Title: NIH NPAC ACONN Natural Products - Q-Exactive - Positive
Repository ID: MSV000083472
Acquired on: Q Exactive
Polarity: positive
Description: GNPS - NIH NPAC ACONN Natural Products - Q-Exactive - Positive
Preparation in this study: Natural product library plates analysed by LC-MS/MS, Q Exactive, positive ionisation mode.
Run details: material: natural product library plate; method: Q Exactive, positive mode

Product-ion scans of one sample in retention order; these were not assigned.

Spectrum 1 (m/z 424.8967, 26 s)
{"mz_array": [90.9767, 220.9347, 288.9220, 360.8528],
 "intensity_array": [1000, 658, 284, 31]}

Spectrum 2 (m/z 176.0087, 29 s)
{"mz_array": [56.9654, 61.0111, 70.0654, 72.9375, 79.0213, 86.0040, 90.9477, 106.9999, 113.9635, 116.0053, 116.9714, 125.0104, 131.9739, 134.9785, 137.0015, 146.0066, 150.9510, 152.9891],
 "intensity_array": [73, 25, 36, 30, 43, 21, 30, 419, 42, 1000, 25, 125, 35, 35, 78, 94, 41, 79]}

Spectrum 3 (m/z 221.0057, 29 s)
{"mz_array": [61.0111, 79.0215, 90.9767, 142.9907, 145.9785, 159.0066, 160.9513, 161.0023, 184.0186, 205.9822, 221.0057],
 "intensity_array": [46, 28, 107, 20, 22, 129, 31, 1000, 28, 187, 931]}

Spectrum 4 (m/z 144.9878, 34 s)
{"mz_array": [61.0111, 62.0189, 63.9981, 70.9582, 71.9295, 72.9373, 79.0214, 90.9477, 105.9807, 114.9861, 116.9091, 123.9914, 134.9197, 135.9284, 137.9434],
 "intensity_array": [76, 1000, 52, 23, 34, 35, 632, 68, 50, 545, 57, 404, 421, 24, 24]}

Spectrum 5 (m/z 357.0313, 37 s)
{"mz_array": [51.0683, 71.0158, 133.1215, 137.1820, 213.0061, 220.9970, 235.0281, 253.0380, 256.0261, 271.0489, 277.1539, 297.0279, 315.0390, 333.0490, 357.0333],
 "intensity_array": [32, 39, 42, 41, 53, 47, 349, 402, 70, 203, 47, 134, 1000, 303, 113]}

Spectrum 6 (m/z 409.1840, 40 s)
{"mz_array": [138.0574, 218.0487, 223.1154, 247.0603, 262.0396, 263.0430, 281.0524, 281.0835, 324.9623, 349.0854, 409.1849],
 "intensity_array": [36, 36, 103, 221, 95, 163, 91, 37, 32, 34, 1000]}

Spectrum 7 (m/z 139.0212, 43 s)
{"mz_array": [55.0547, 61.0111, 76.9984, 78.9949, 79.0214, 86.0036, 88.0000, 95.0088, 97.0052, 97.0284, 97.9944, 106.9999, 108.9961, 109.0158, 116.0052, 118.0015, 120.0013, 125.0105],
 "intensity_array": [37, 36, 64, 37, 33, 238, 122, 69, 34, 37, 53, 462, 86, 29, 1000, 166, 49, 84]}

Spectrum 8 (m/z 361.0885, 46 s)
{"mz_array": [51.0289, 56.9653, 185.0413, 199.0365, 218.8437, 225.8625, 233.0135, 237.0800, 255.0902, 283.0862, 301.0947, 361.0896],
 "intensity_array": [25, 28, 73, 1000, 37, 36, 39, 41, 91, 125, 158, 145]}

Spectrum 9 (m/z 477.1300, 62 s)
{"mz_array": [54.0501, 56.9652, 134.9784, 136.9858, 152.9892, 259.0997, 277.1124, 339.1109, 357.1220, 381.1052, 399.1148, 417.1252, 422.1354],
 "intensity_array": [50, 61, 175, 52, 164, 102, 83, 142, 116, 167, 1000, 264, 76]}

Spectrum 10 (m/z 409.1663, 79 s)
{"mz_array": [115.1084, 187.0581, 188.0703, 223.1152, 245.0978, 327.7578, 409.1659],
 "intensity_array": [30, 167, 118, 159, 1000, 33, 213]}

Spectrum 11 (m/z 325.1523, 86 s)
{"mz_array": [85.0283, 137.0593, 147.0439, 169.0253, 186.0299, 201.0543, 205.0644, 233.0594, 237.0916, 238.0836, 250.0624, 264.0790, 265.0856, 278.0565, 292.0738, 293.0810, 307.0959, 325.1523],
 "intensity_array": [35, 47, 320, 58, 34, 127, 47, 106, 70, 75, 70, 50, 162, 47, 76, 168, 299, 1000]}

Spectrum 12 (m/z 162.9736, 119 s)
{"mz_array": [56.9653, 84.9598, 102.9703, 120.9808, 134.9786, 152.9895, 162.9736],
 "intensity_array": [34, 1000, 255, 128, 20, 27, 22]}
